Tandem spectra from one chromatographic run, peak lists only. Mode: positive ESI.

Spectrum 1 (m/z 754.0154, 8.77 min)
87.0430	48
337.1042	100
338.1064	25
519.4175	10
733.4953	11
733.9938	14
750.4801	11
751.5302	22
752.0434	18
754.0168	82

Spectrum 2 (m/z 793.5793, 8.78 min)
99.0817	23
108.0857	44
115.0744	26
117.0902	72
166.1266	27
175.1334	89
204.1570	47
233.1749	100
262.1974	26
291.2163	50

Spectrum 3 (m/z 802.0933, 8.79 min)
117.0908	100
175.1330	87
186.1248	83
215.1461	86
273.1897	62
302.2089	66
447.2892	82
505.3392	63
563.3762	72
679.4565	63

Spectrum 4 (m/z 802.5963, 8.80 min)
115.0747	53
117.0905	100
175.1334	45
186.1243	57
215.1449	67
233.1730	46
244.1666	81
273.1882	56
302.2079	47
447.2972	51

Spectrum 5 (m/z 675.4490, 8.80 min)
87.0432	6
117.0882	7
157.1237	12
206.1391	8
337.1152	10
365.1335	35
652.9466	5
672.9761	19
673.4651	31
675.4492	100

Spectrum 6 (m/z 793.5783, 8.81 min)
87.0432	29
101.0940	38
115.0751	30
117.0908	100
157.1218	25
166.1282	27
175.1319	74
204.1541	27
233.1756	85
291.2176	57

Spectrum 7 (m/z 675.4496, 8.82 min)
117.0907	11
206.1402	16
235.1624	11
337.1014	24
365.1368	36
366.1409	9
371.2382	11
672.9678	19
673.4662	56
675.4524	100

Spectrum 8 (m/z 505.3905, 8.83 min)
125.0731	7
218.9269	5
457.2873	6
502.4085	7
503.2097	7
503.2803	34
503.3223	7
503.3670	11
503.4034	9
505.3853	100

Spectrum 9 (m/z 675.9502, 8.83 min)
87.0454	12
99.0779	9
337.1068	20
365.1379	46
366.1378	16
672.5042	12
672.9233	8
672.9729	24
673.4739	80
675.9493	100

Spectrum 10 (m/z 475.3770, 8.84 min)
80.9470	9
97.0601	8
140.0690	6
191.1017	27
365.1636	27
421.2278	11
473.2609	8
473.3141	23
473.3607	99
475.3743	100

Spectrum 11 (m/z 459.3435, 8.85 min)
80.9463	8
147.0507	6
148.9891	5
259.0749	5
267.2474	6
445.3162	5
456.4334	7
457.2804	12
457.3475	12
459.3442	100

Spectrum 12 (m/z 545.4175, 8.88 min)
163.1101	4
261.1464	91
262.1522	14
263.1376	5
275.1627	4
529.3884	5
542.4119	4
543.4049	12
545.4152	100

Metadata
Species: Homo sapiens
Instrument: maXis
Sample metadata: material: feces
Project: Danone fermentation study
MassIVE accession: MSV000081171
